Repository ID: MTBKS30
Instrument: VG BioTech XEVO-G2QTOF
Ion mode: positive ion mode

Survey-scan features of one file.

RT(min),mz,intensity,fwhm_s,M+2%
11.59,899.604,4.0e2,0,-
11.59,596.505,5.5e2,1,-
11.59,613.512,4.2e2,2,-
11.60,568.488,6.2e2,1,-
11.60,289.140,4.9e2,2,-
11.60,524.455,6.8e2,3,-
11.60,855.401,6.3e2,2,-
11.60,817.558,5.7e2,1,-
11.60,742.353,4.8e2,2,-
11.60,700.558,1.0e3,1,-
11.60,789.468,5.2e2,1,-
11.60,541.389,4.0e2,1,-
11.60,142.127,3.8e2,0,-
11.60,831.573,6.3e2,3,-
11.60,738.475,5.4e2,1,-
11.60,242.286,4.5e2,2,-
11.61,853.401,5.3e2,4,-
11.61,354.409,4.9e2,1,-
11.61,502.356,4.9e2,2,-
11.61,766.505,1.0e3,2,-
11.61,793.555,8.0e2,1,-
11.61,634.429,7.1e2,2,18
11.61,898.585,7.1e2,1,-
11.61,335.262,5.5e2,1,-
11.61,818.553,4.3e2,3,-
11.61,568.477,9.7e2,3,-
11.61,720.367,6.7e2,2,-
11.61,744.596,4.4e2,1,-
11.61,502.362,5.1e2,4,-
11.61,744.576,8.4e2,1,-
11.61,781.373,7.5e2,2,-
11.61,307.226,6.4e2,2,-
11.61,546.384,5.2e2,2,-
11.61,464.433,4.4e2,1,-
11.61,679.452,4.4e2,2,-
11.61,508.453,3.9e2,2,-
11.62,657.538,4.2e2,2,-
11.62,307.230,5.2e2,1,-
11.62,480.425,4.6e2,1,-
11.62,640.540,4.5e2,1,-
11.62,747.510,4.1e2,1,-
11.62,656.518,8.0e2,1,-
11.62,817.556,6.5e2,1,-
11.62,855.409,5.5e2,1,-
11.62,811.538,5.1e2,3,-
11.62,128.108,4.7e2,2,-
11.62,788.492,5.4e2,1,-
11.63,457.328,9.9e2,4,-
11.63,766.539,8.6e2,1,-
11.63,508.460,4.9e2,2,-
11.63,855.562,3.7e2,2,-
11.63,634.433,7.5e2,1,-
11.63,413.299,6.6e2,1,-
11.63,335.258,6.0e2,1,-
11.63,738.471,5.4e2,1,-
11.63,721.378,5.1e2,2,-
11.63,817.547,4.7e2,1,-
11.63,767.531,4.3e2,1,-
11.63,587.467,3.9e2,2,-
11.63,854.584,7.2e2,1,-
11.63,720.371,6.8e2,1,-
11.63,612.509,8.4e2,1,-
11.63,821.408,8.3e2,3,-
11.63,413.306,6.0e2,3,-
11.63,289.140,5.9e2,3,-
11.63,818.565,4.4e2,2,-
11.63,700.555,8.3e2,2,-
11.63,720.406,6.2e2,1,-
11.63,810.529,5.0e2,1,-
11.63,810.561,4.0e2,1,-
11.64,788.470,1.1e3,2,-
11.64,832.604,5.4e2,1,-
11.64,354.410,6.3e2,4,-
11.64,869.434,4.4e2,1,-
11.64,680.349,1.0e3,4,-
11.64,781.382,8.5e2,1,-
11.64,153.141,4.4e2,2,-
11.65,897.580,9.5e2,1,-
11.65,634.443,8.3e2,1,-
11.65,608.290,6.3e2,1,-
11.65,720.383,9.1e2,3,-
11.65,809.559,8.3e2,1,-
11.65,656.524,4.8e2,1,-
11.65,760.396,4.8e2,1,-
11.65,741.351,1.1e3,2,-
11.65,793.570,4.1e2,2,-
11.65,589.420,6.4e2,1,-
11.65,898.599,5.6e2,1,-
11.65,480.428,4.4e2,1,-
11.65,809.525,8.1e2,1,-
11.66,289.146,4.1e2,2,-
11.66,525.228,5.0e2,3,-
11.66,254.155,5.0e2,2,-
11.67,128.109,4.3e2,2,-
11.67,766.533,8.2e2,2,-
11.67,413.302,6.2e2,2,-
11.67,612.506,4.0e2,3,-
11.68,898.584,3.8e2,1,-
11.68,525.223,5.7e2,1,-
11.68,809.561,5.3e2,1,-
